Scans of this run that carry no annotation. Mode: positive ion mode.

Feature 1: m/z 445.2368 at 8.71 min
93.0692 (34)
127.1161 (21)
135.1100 (26)
141.1653 (38)
142.1260 (18)
155.1818 (25)
165.1320 (36)
173.1366 (24)
179.0623 (25)
191.1774 (21)
193.2043 (20)
197.0890 (22)
201.1448 (20)
207.1739 (18)
230.1680 (27)
231.1910 (23)
237.1301 (28)
260.1690 (27)
276.9315 (19)
289.2872 (21)
315.1113 (31)
359.0373 (20)
361.0344 (23)
373.3119 (20)
389.1633 (40)
393.3536 (27)
409.3491 (29)
411.2190 (20)
411.3636 (87)
424.3574 (18)
429.3414 (66)
430.0836 (21)
443.2555 (20)
443.3056 (18)
443.3507 (60)
445.2406 (100)

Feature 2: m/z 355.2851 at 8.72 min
136.8790 (19)
213.1114 (32)
222.0611 (51)
284.2968 (75)
303.0547 (35)
336.2719 (63)
353.2854 (58)
353.3227 (100)

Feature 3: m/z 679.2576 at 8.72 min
109.1038 (6)
137.0610 (6)
159.1467 (10)
187.1133 (7)
187.1500 (5)
195.1500 (9)
221.1262 (6)
229.0885 (6)
233.0818 (7)
237.2286 (5)
239.1969 (6)
267.1661 (7)
282.8846 (8)
289.1483 (7)
291.2047 (5)
297.1395 (5)
335.1116 (5)
337.1057 (48)
338.0266 (6)
338.1066 (10)
359.2402 (6)
365.0992 (15)
365.1359 (100)
366.0937 (5)
366.1385 (15)
367.1310 (5)
367.1585 (5)
407.3836 (6)
411.3383 (7)
486.2743 (5)
607.3932 (5)
622.3757 (5)
661.4183 (5)
676.4375 (6)
677.4344 (8)
677.5021 (17)

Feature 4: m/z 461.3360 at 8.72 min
99.0863 (95)
111.1123 (55)
167.0595 (49)
169.1661 (70)
177.0687 (61)
247.2042 (50)
259.0835 (64)
293.2929 (66)
301.2462 (50)
303.2258 (56)
315.7682 (25)
368.8045 (22)
408.4171 (60)
416.2666 (40)
416.3955 (50)
441.3690 (100)
441.4308 (15)
442.3506 (50)
445.3688 (28)
459.3186 (43)
459.3594 (53)

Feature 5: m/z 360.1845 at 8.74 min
98.1048 (10)
105.0275 (18)
111.1032 (8)
147.0691 (13)
162.9751 (11)
163.0758 (100)
163.9371 (5)
164.0521 (6)
164.0800 (18)
205.1491 (7)
278.2541 (9)
343.1457 (11)

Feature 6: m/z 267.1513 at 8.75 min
154.1628 (42)
178.0453 (100)
209.1247 (91)
237.1201 (40)
249.1462 (100)

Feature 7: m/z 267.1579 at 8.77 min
267.1612 (100)

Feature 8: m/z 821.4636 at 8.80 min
191.0295 (7)
219.0299 (8)
235.0223 (12)
237.0391 (6)
262.9881 (7)
263.0145 (8)
265.0315 (7)
281.0218 (11)
309.0210 (12)
337.0159 (8)
353.0144 (9)
355.0280 (100)
356.0244 (11)
357.0504 (7)
411.0766 (12)
411.1047 (9)
412.0806 (7)
421.1316 (5)
423.1962 (8)
429.0991 (6)
541.2097 (8)
563.1183 (5)
597.2863 (7)
637.2871 (7)
691.3360 (7)
693.2953 (5)
693.3477 (12)
727.4272 (18)
728.4319 (11)
729.4373 (12)
765.3566 (8)
766.3978 (8)
767.3594 (7)
767.4135 (14)
818.5979 (6)
821.4649 (63)

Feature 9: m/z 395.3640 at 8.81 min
82.9467 (14)
97.0828 (25)
135.1242 (21)
140.8529 (14)
141.1602 (19)
165.1274 (24)
175.1428 (22)
183.1087 (23)
193.1960 (16)
195.1137 (20)
199.1495 (11)
209.1424 (22)
210.7731 (7)
211.1351 (13)
228.2077 (15)
229.2078 (11)
239.1583 (12)
243.2118 (27)
253.2000 (19)
255.0530 (12)
264.9094 (18)
282.2300 (20)
295.2250 (27)
305.3281 (17)
320.2070 (16)
337.1054 (34)
338.1176 (11)
371.9368 (20)
377.2288 (30)
377.2873 (18)
377.3238 (27)
393.1144 (21)
393.1820 (19)
393.3329 (43)
393.4025 (13)
395.3658 (100)

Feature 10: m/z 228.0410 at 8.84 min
105.0167 (90)
186.9784 (24)
211.1219 (100)

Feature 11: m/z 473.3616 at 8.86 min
119.0830 (10)
121.0841 (8)
123.0811 (10)
125.1307 (8)
130.0773 (9)
132.0767 (7)
161.0897 (9)
170.0973 (7)
171.0995 (10)
175.0206 (8)
175.0989 (8)
177.1247 (8)
219.1158 (9)
236.2449 (11)
244.0973 (10)
250.1902 (8)
261.1259 (10)
261.2336 (9)
271.1956 (8)
272.2113 (7)
281.2588 (7)
287.2358 (8)
289.3004 (8)
337.1212 (8)
412.2759 (11)
412.3605 (12)
429.1595 (10)
429.3297 (18)
429.3699 (49)
430.3804 (58)
431.3343 (8)
447.3527 (9)
459.3805 (8)
471.3221 (8)
471.3793 (8)
473.3560 (100)

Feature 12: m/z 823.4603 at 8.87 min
101.0932 (17)
154.9948 (13)
161.1414 (15)
176.1349 (13)
185.9686 (13)
186.2192 (21)
202.0569 (18)
228.1574 (14)
233.1741 (14)
251.1173 (13)
277.2194 (13)
299.0554 (12)
307.2621 (19)
316.9850 (13)
327.2153 (21)
338.0984 (19)
357.0259 (12)
360.3010 (21)
365.1425 (39)
391.2798 (13)
395.1570 (14)
397.0703 (12)
399.2408 (20)
508.4061 (13)
521.2916 (12)
537.2515 (12)
545.1578 (18)
563.1979 (13)
577.9883 (12)
657.4709 (19)
665.3093 (23)
685.4417 (25)
820.5659 (21)
821.4777 (18)
821.6259 (23)
823.4617 (100)

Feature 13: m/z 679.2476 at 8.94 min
161.1441 (6)
169.0884 (5)
251.0524 (5)
263.2229 (4)
297.1774 (4)
327.0695 (13)
328.0422 (6)
328.0895 (4)
337.1087 (71)
338.1156 (12)
340.3622 (6)
365.0134 (4)
365.1375 (100)
366.1402 (35)
383.1031 (9)
383.1282 (10)
383.1520 (9)
384.1272 (4)
439.1678 (4)
439.2078 (10)
440.2054 (8)
495.2171 (10)
495.2659 (12)
496.2508 (4)
496.2676 (4)
551.3060 (13)
551.3438 (12)
552.3293 (10)
607.3748 (10)
607.3997 (13)
608.3756 (5)
663.4474 (67)
664.3701 (5)
664.4632 (33)
665.4501 (5)
677.4605 (7)

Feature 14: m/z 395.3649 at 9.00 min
91.0515 (18)
95.0833 (23)
97.0984 (14)
105.0768 (22)
109.0970 (8)
111.1221 (20)
151.1418 (24)
159.0863 (24)
159.1212 (12)
173.1367 (19)
177.1614 (23)
179.1954 (23)
185.1312 (21)
193.0053 (6)
199.1263 (11)
199.1481 (13)
201.1741 (17)
207.2112 (13)
214.1716 (15)
221.2243 (28)
227.1753 (19)
235.2216 (13)
253.1971 (19)
267.1578 (14)
268.1825 (9)
328.3203 (11)
337.0475 (26)
375.0768 (9)
377.2906 (18)
377.3208 (16)
378.2106 (20)
379.3160 (15)
379.4150 (23)
380.3799 (11)
393.3159 (41)
395.3639 (100)

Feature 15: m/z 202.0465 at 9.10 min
121.0983 (80)
155.1042 (100)
177.9389 (73)

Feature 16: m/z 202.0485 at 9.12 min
161.1303 (14)
202.0521 (100)

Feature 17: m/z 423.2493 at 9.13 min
97.1028 (28)
109.0988 (20)
115.0680 (25)
142.1671 (24)
152.9958 (24)
162.9853 (15)
169.1294 (18)
180.9688 (26)
180.9929 (100)
182.9931 (18)
217.2015 (28)
227.1974 (23)
233.1889 (22)
237.0564 (35)
262.1278 (31)
288.8509 (8)
293.1104 (70)
295.1086 (19)
311.1241 (23)
315.2742 (18)
319.3106 (8)
337.9160 (6)
338.8210 (8)
349.1757 (31)
366.1093 (19)
367.2221 (15)
405.4151 (19)
407.3478 (21)
421.3671 (18)

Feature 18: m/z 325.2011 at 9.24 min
262.8919 (8)
308.1158 (13)
325.1979 (100)

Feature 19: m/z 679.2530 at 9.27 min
173.9239 (4)
283.2597 (9)
337.1034 (35)
338.1112 (8)
365.1311 (100)
366.1129 (12)
366.1437 (12)
427.2039 (5)
677.5295 (7)

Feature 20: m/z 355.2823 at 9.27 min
143.0760 (100)

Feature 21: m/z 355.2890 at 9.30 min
131.1399 (7)
163.0786 (23)
167.1020 (7)
339.1214 (14)
353.1800 (21)
353.3757 (10)
355.2851 (100)

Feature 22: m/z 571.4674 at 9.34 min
95.0820 (8)
117.0978 (11)
125.0559 (6)
139.1425 (10)
151.0735 (7)
159.1212 (12)
175.1137 (10)
225.1610 (5)
239.1288 (7)
261.1425 (24)
261.8499 (5)
277.2162 (6)
279.2022 (5)
282.1966 (6)
283.2097 (7)
297.2264 (6)
299.2689 (5)
305.2194 (7)
309.2326 (6)
337.0027 (8)
337.1081 (16)
371.1067 (5)
397.3515 (6)
411.2726 (9)
411.3631 (100)
411.4243 (11)
412.3615 (49)
447.3150 (10)
517.9533 (5)
535.3681 (7)
536.3900 (7)
552.5136 (5)
553.3574 (8)
557.5302 (14)
568.5013 (5)
569.4310 (6)

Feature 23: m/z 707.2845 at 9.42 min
100.0912 (6)
101.0817 (5)
111.0777 (5)
116.0775 (4)
117.0904 (18)
121.0286 (5)
133.0839 (10)
166.1328 (5)
175.1335 (9)
204.1613 (6)
215.1483 (6)
227.2000 (59)
228.2047 (14)
233.1664 (11)
245.1935 (5)
253.2041 (6)
269.0305 (7)
280.2187 (4)
292.1763 (4)
309.2292 (4)
363.8630 (4)
365.0265 (7)
365.1338 (100)
366.1259 (12)
366.1596 (6)
367.1400 (7)
367.2484 (5)
396.2361 (5)
407.2934 (5)
485.3392 (5)
509.3666 (5)
532.4050 (5)
554.4912 (4)
679.4296 (7)
690.5577 (5)
705.4559 (4)

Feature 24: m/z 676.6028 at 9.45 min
111.1101 (4)
124.0768 (6)
133.0702 (6)
155.0882 (5)
164.0808 (8)
179.1400 (4)
228.2291 (7)
249.1662 (6)
261.1085 (5)
263.2409 (7)
274.1002 (6)
283.2629 (50)
284.2593 (16)
285.2368 (4)
298.2501 (6)
307.2660 (19)
309.2792 (5)
337.0989 (56)
365.0619 (8)
365.1399 (100)
365.4298 (5)
366.0115 (4)
366.1253 (18)
377.3258 (5)
378.3328 (6)
392.2575 (4)
399.2567 (5)
415.3372 (5)
419.3494 (4)
457.3579 (7)
538.4733 (4)
639.5414 (11)
657.5559 (5)
674.5151 (8)
676.5997 (29)

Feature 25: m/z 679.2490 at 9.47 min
283.2613 (42)
284.2685 (5)
307.2624 (7)
337.0551 (10)
337.1020 (46)
338.1070 (20)
361.2492 (5)
365.1345 (100)
366.0799 (6)
366.1365 (27)
367.1447 (4)
379.2415 (9)
676.5115 (5)
676.6110 (18)
677.4126 (4)
677.4552 (5)
677.5385 (11)
677.6063 (16)

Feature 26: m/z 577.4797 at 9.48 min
101.0653 (20)
167.8452 (5)
179.1444 (19)
214.1601 (11)
239.0716 (17)
242.2173 (17)
245.2285 (17)
261.0955 (25)
263.1216 (13)
263.2367 (11)
266.1485 (12)
267.1660 (13)
277.1641 (13)
277.2085 (6)
281.2270 (9)
299.2564 (28)
300.2519 (13)
301.2053 (14)
319.2109 (12)
337.1107 (27)
338.1245 (7)
342.2567 (6)
365.1493 (27)
366.1396 (11)
413.3845 (14)
463.4649 (5)
474.2955 (5)
543.4755 (19)
563.5140 (18)
570.4182 (6)
575.0861 (11)
575.3338 (29)
575.4617 (87)
575.5128 (8)
575.5439 (5)
577.4742 (100)

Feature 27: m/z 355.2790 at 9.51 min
222.0341 (71)
283.1837 (50)
336.2505 (57)
353.2667 (100)

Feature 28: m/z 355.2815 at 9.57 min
103.0745 (88)
149.0631 (89)
220.0132 (27)
283.1386 (70)
312.1750 (67)
320.9978 (76)
339.1624 (73)
353.2821 (100)

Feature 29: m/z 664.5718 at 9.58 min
193.1237 (6)
194.1143 (9)
195.1011 (12)
204.0857 (8)
227.2046 (100)
228.1704 (8)
228.2084 (15)
248.0673 (9)
280.2519 (8)
293.1723 (7)
311.2042 (7)
319.1454 (11)
324.3328 (6)
325.1754 (10)
325.2066 (7)
333.2931 (8)
361.2384 (7)
365.1350 (28)
366.1046 (8)
373.2640 (8)
383.1219 (9)
391.2821 (7)
407.3701 (9)
432.0219 (7)
439.1967 (10)
495.2233 (8)
599.4783 (6)
609.2265 (12)
647.6138 (7)
647.7628 (8)
661.4313 (7)
661.4996 (8)
662.4131 (10)
662.5798 (9)
662.6301 (9)
664.5765 (46)

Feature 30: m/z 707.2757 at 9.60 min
117.0918 (8)
140.0689 (7)
166.0745 (10)
175.0795 (11)
175.1311 (9)
207.1787 (8)
214.1685 (7)
220.1732 (8)
227.1759 (9)
227.2025 (23)
228.2023 (7)
243.1011 (8)
269.2450 (7)
284.2816 (8)
291.1583 (9)
291.1961 (9)
309.2663 (7)
311.2351 (8)
365.0233 (12)
365.0537 (13)
365.1294 (100)
366.1451 (26)
389.1823 (8)
403.3341 (8)
405.3556 (7)
435.2893 (6)
449.2636 (7)
505.3130 (8)
510.8796 (12)
543.4089 (6)
597.4062 (6)
657.4810 (7)
676.4970 (9)
689.5905 (8)
703.5022 (16)
703.6368 (9)

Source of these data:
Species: Homo sapiens
MS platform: maXis
Study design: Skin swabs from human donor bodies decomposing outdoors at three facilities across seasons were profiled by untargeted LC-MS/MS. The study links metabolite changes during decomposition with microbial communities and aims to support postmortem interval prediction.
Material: skin swab
Extract: 80% methanol
Treatment: decomposition of donor body outdoors
Method: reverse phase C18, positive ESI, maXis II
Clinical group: deceased
Project: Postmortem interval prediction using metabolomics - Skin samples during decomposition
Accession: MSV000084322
